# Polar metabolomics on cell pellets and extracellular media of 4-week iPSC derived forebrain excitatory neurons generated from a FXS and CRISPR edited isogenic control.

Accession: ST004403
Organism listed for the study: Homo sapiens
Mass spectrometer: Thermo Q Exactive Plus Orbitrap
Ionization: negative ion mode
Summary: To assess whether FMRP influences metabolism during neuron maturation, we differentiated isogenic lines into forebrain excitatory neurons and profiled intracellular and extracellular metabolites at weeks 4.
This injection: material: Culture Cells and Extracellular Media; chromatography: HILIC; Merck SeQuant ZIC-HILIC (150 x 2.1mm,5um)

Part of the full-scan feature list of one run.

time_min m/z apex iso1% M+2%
4.72 76.987 1.7e5 - -
4.72 160.062 1.5e5 - -
4.72 235.072 1.3e5 - -
4.72 151.070 8.6e4 - -
4.74 164.063 6.8e5 - -
4.77 237.124 7.2e5 - -
4.77 164.077 6.4e5 - -
4.77 164.085 2.8e5 - -
4.77 211.073 2.1e5 - -
4.77 164.061 2.1e5 - -
4.77 375.160 1.9e5 31 -
4.77 164.093 1.5e5 - -
4.77 182.046 1.4e5 - -
4.77 312.172 1.4e5 6 -
4.77 146.024 1.2e5 - -
4.77 326.125 1.2e5 - -
4.77 119.043 9.6e4 - -
4.77 236.105 8.5e4 - -
4.77 158.126 8.2e4 - -
4.77 188.082 8.0e4 - -
4.77 253.121 7.7e4 - -
4.77 225.089 2.7e5 - -
4.77 252.100 1.1e5 - -
4.79 149.046 6.6e5 - -
4.79 114.018 6.5e5 - -
4.79 187.062 6.1e5 - -
4.79 172.062 5.6e5 - -
4.79 111.019 5.4e5 - -
4.79 173.046 5.3e5 - -
4.79 94.003 5.1e5 - -
4.79 160.051 4.9e5 - -
4.79 116.024 4.3e5 - -
4.79 184.062 4.1e5 - -
4.79 210.078 4.0e5 - -
4.79 138.030 4.0e5 - -
4.79 152.046 3.8e5 - -
4.79 161.082 3.8e5 - -
4.79 216.089 3.8e5 - -
4.79 150.030 3.7e5 - -
4.79 196.062 3.7e5 - -
4.79 117.020 3.4e5 - -
4.79 104.024 3.2e5 - -
4.79 135.030 2.9e5 - -
4.79 174.078 2.7e5 - -
4.79 170.996 2.6e5 - -
4.79 89.013 2.5e5 - -
4.79 151.062 2.5e5 - -
4.79 200.057 2.4e5 - -
4.79 107.037 2.3e5 - -
4.79 179.056 2.3e5 - -
4.79 228.089 2.2e5 - -
4.79 147.030 2.2e5 - -
4.79 172.070 2.1e5 - -
4.79 162.030 2.0e5 - -
4.79 135.019 1.9e5 - -
4.79 177.041 1.9e5 - -
4.79 243.100 1.9e5 6 -
4.79 122.071 1.9e5 - -
4.79 153.030 1.8e5 - -
4.79 155.035 1.8e5 - -
4.79 137.046 1.7e5 - -
4.79 237.089 1.7e5 - -
4.79 72.008 1.7e5 - -
4.79 79.029 1.7e5 - -
4.79 176.046 1.7e5 - -
4.79 94.040 1.7e5 - -
4.79 241.084 1.6e5 6 -
4.79 176.057 1.6e5 - -
4.79 143.035 1.5e5 - -
4.79 229.084 1.5e5 - -
4.79 255.100 1.5e5 5 -
4.79 125.071 1.5e5 - -
4.79 230.105 1.5e5 - -
4.79 240.089 1.4e5 - -
4.79 215.010 1.3e5 - -
4.79 118.004 1.3e5 - -
4.79 153.066 1.3e5 - -
4.79 180.041 1.2e5 - -
4.79 189.041 1.2e5 - -
4.79 215.093 1.2e5 - -
4.79 106.044 1.2e5 - -
4.79 242.105 1.2e5 8 10
4.79 160.070 1.2e5 - -
4.79 232.084 1.2e5 - -
4.79 152.082 1.2e5 - -
4.79 135.038 1.2e5 - -
4.79 224.094 1.2e5 - -
4.79 152.071 1.1e5 - -
4.79 227.105 1.1e5 - -
4.79 222.030 1.0e5 - -
4.79 118.065 1.0e5 - -
4.79 192.077 1.0e5 - -
4.79 149.082 9.9e4 - -
4.79 205.061 9.8e4 - -
4.79 187.081 9.7e4 - -
4.79 353.116 9.1e4 - -
4.79 244.084 9.1e4 - -
4.79 401.133 9.0e4 16 -
4.79 146.060 8.7e4 - -
4.79 578.187 8.6e4 42 -
